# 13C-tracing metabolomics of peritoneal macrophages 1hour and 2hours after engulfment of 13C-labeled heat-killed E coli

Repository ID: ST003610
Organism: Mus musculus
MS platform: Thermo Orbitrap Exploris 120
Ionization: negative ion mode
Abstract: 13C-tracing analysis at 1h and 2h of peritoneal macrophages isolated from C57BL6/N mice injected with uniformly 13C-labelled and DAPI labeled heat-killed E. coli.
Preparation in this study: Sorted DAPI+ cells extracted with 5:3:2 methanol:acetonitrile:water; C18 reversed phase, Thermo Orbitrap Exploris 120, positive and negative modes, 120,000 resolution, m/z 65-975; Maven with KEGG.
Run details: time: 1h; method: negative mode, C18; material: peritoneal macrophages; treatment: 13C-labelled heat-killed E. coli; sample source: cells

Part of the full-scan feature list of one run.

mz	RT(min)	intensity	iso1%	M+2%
588.359	3.03	9.1e4	-	-
369.268	3.03	5.5e5	-	-
659.379	3.03	3.2e5	-	-
313.192	3.03	2.5e5	-	-
591.333	3.03	2.1e5	-	-
116.926	3.03	2.0e5	-	-
740.523	3.03	2.0e5	-	-
665.317	3.03	1.9e5	-	-
127.341	3.03	1.8e5	-	-
80.280	3.03	1.7e5	-	-
341.044	3.03	1.5e5	-	-
850.647	3.03	1.1e5	-	-
313.165	3.03	1.1e5	-	-
173.046	3.03	9.3e4	-	-
685.463	3.04	1.8e5	-	-
160.937	3.04	1.5e5	-	-
682.547	3.04	1.1e5	-	-
613.560	3.04	1.0e5	-	-
112.015	3.04	8.6e4	-	-
546.240	3.04	8.4e4	-	-
767.521	3.04	8.4e4	-	-
623.215	3.04	8.4e4	-	-
365.284	3.04	2.7e5	-	-
158.871	3.04	1.9e5	-	-
798.557	3.04	1.1e5	-	-
240.077	3.04	8.7e4	-	-
369.268	3.05	5.7e5	-	-
481.115	3.05	1.1e5	-	-
821.628	3.05	1.0e5	-	-
147.019	3.05	9.2e4	-	-
781.572	3.05	8.4e4	-	-
542.301	3.05	7.8e4	-	-
420.153	3.05	2.8e5	-	-
365.244	3.05	2.0e5	-	-
445.256	3.05	1.5e5	-	-
669.298	3.05	1.3e5	-	-
736.486	3.05	1.0e5	127	-
305.216	3.05	8.1e4	-	-
348.094	3.05	7.7e4	-	-
794.528	3.05	5.8e4	-	-
343.177	3.05	2.2e5	-	-
523.341	3.05	1.6e5	-	-
168.989	3.05	1.1e5	-	-
337.019	3.05	1.1e5	-	-
575.248	3.05	1.1e5	-	-
80.975	3.05	8.6e4	-	-
753.591	3.05	6.7e4	-	-
75.009	3.06	9.8e4	-	-
536.406	3.06	9.1e4	-	-
547.235	3.06	8.6e4	-	-
377.237	3.07	1.9e5	-	-
837.549	3.07	1.1e5	-	-
820.542	3.07	1.1e5	-	-
484.331	3.07	9.4e4	-	-
319.222	3.07	1.3e5	-	-
705.571	3.07	1.1e5	-	-
166.994	3.07	6.5e4	-	-
317.225	3.08	3.1e5	-	-
68.996	3.08	1.6e5	-	-
125.900	3.08	9.8e4	-	-
773.634	3.08	8.1e4	-	-
667.314	3.08	7.4e4	-	-
367.256	3.08	3.2e5	-	-
127.341	3.08	1.5e5	-	-
389.296	3.08	1.4e5	-	-
341.168	3.08	1.2e5	-	-
97.328	3.08	1.1e5	-	-
657.454	3.08	7.5e4	-	-
351.231	3.09	1.5e5	-	-
149.995	3.09	1.5e5	-	-
180.034	3.09	1.2e5	-	-
826.597	3.09	9.7e4	-	-
501.230	3.09	9.6e4	-	-
101.024	3.09	8.1e4	-	-
650.306	3.09	7.4e4	-	-
647.306	3.09	3.8e5	-	-
389.292	3.09	2.4e5	-	-
511.340	3.09	1.7e5	-	-
852.612	3.09	1.2e5	-	-
343.164	3.09	9.0e4	-	-
285.083	3.09	8.5e4	-	-
761.516	3.09	8.5e4	-	-
871.691	3.09	8.0e4	-	-
91.567	3.09	7.4e4	-	-
799.553	3.09	7.4e4	-	-
344.175	3.09	6.0e5	18	-
367.246	3.09	3.0e5	-	-
699.476	3.09	2.1e5	-	-
91.816	3.09	1.1e5	-	-
349.073	3.09	1.0e5	-	-
790.538	3.09	9.9e4	-	-
443.268	3.09	9.9e4	-	-
791.403	3.09	9.0e4	-	-
375.286	3.09	8.8e4	-	-
313.165	3.09	8.2e4	-	-
305.216	3.09	8.2e4	-	-
468.290	3.10	9.3e4	-	-
148.994	3.10	8.4e4	-	-
197.077	3.10	7.8e4	-	-
596.348	3.10	1.9e5	-	-
281.129	3.10	9.3e4	-	-
151.874	3.10	9.1e4	-	-
870.580	3.10	6.9e4	-	-
110.899	3.10	6.8e4	-	-
127.341	3.11	1.5e5	-	-
657.460	3.11	1.1e5	-	-
734.498	3.11	1.1e5	-	-
381.241	3.11	9.6e4	-	-
521.219	3.11	9.1e4	-	-
802.575	3.11	7.2e4	-	-
129.056	3.11	6.8e4	-	-
75.009	3.11	6.6e4	-	-
741.526	3.11	7.5e4	-	-
337.019	3.11	7.2e4	-	-
83.025	3.12	4.9e5	-	-
804.550	3.12	1.4e5	-	-
723.480	3.12	1.4e5	-	-
505.206	3.12	1.0e5	-	-
407.060	3.12	1.0e5	-	-
713.491	3.12	8.8e4	-	-
493.188	3.12	7.5e4	-	-
80.391	3.12	5.9e4	-	-
681.553	3.12	2.7e5	-	-
365.245	3.12	2.3e5	-	-
366.222	3.12	2.1e5	-	-
509.330	3.12	2.0e5	-	-
753.547	3.12	1.6e5	-	-
845.648	3.12	1.3e5	-	-
714.428	3.12	1.3e5	-	-
402.141	3.12	1.3e5	-	-
458.261	3.12	1.2e5	-	-
551.363	3.12	1.1e5	-	-
407.266	3.12	1.1e5	-	-
650.521	3.12	1.0e5	-	-
680.477	3.12	1.0e5	-	-
738.521	3.12	9.8e4	-	-
831.568	3.12	9.7e4	-	-
816.575	3.12	9.6e4	-	-
446.171	3.12	8.7e4	-	-
793.580	3.12	8.5e4	-	-
277.058	3.12	8.4e4	-	-
778.553	3.12	7.0e4	-	-
369.268	3.13	6.0e5	-	-
538.397	3.13	9.2e4	-	-
546.239	3.13	7.9e4	-	-
240.077	3.13	1.1e5	-	-
583.398	3.13	9.8e4	-	-
445.248	3.14	8.7e4	-	-
803.556	3.14	2.3e5	-	-
389.285	3.14	1.2e5	-	-
97.328	3.14	1.0e5	-	-
336.966	3.14	7.9e4	-	-
876.506	3.14	7.7e4	-	-
89.024	3.14	7.6e4	-	-
369.268	3.15	5.0e5	-	-
842.592	3.15	1.1e5	-	-
112.015	3.15	9.2e4	-	-
715.512	3.15	8.5e4	-	-
103.040	3.15	7.8e4	-	-
682.591	3.15	7.7e4	-	-
902.522	3.15	6.4e4	-	-
509.381	3.15	3.5e5	-	-
365.285	3.15	2.1e5	-	-
80.975	3.15	1.4e5	-	-
72.993	3.15	1.2e5	-	-
343.181	3.15	9.1e4	-	-
375.287	3.15	7.9e4	-	-
313.165	3.15	6.7e4	-	-
618.484	3.16	8.3e4	-	-
698.513	3.16	3.2e5	-	-
411.288	3.16	1.2e5	-	-
484.331	3.16	9.3e4	-	-
734.535	3.16	8.0e4	-	-
547.235	3.16	7.5e4	-	-
338.237	3.16	7.0e4	-	-
419.133	3.16	5.6e4	-	-
365.280	3.17	5.8e5	-	-
847.563	3.17	1.2e5	-	-
396.296	3.17	9.6e4	-	-
703.600	3.17	7.7e4	-	-
91.567	3.17	6.4e4	-	-
805.552	3.17	6.3e4	-	-
813.547	3.17	9.4e4	-	-
101.024	3.17	9.1e4	-	-
487.278	3.17	5.5e4	-	-
369.268	3.18	5.2e5	-	-
84.009	3.18	4.3e5	-	-
822.438	3.18	1.7e5	-	-
187.098	3.18	1.1e5	-	-
126.905	3.18	1.1e5	-	-
269.249	3.18	4.7e5	25	-
680.477	3.18	1.7e5	-	-
161.914	3.18	1.3e5	-	-
159.942	3.18	1.3e5	-	-
599.544	3.18	1.3e5	-	-
525.201	3.18	1.2e5	-	-
345.174	3.18	1.1e5	-	-
147.019	3.18	1.0e5	-	-
513.303	3.18	8.7e4	-	-
529.297	3.18	8.2e4	-	-
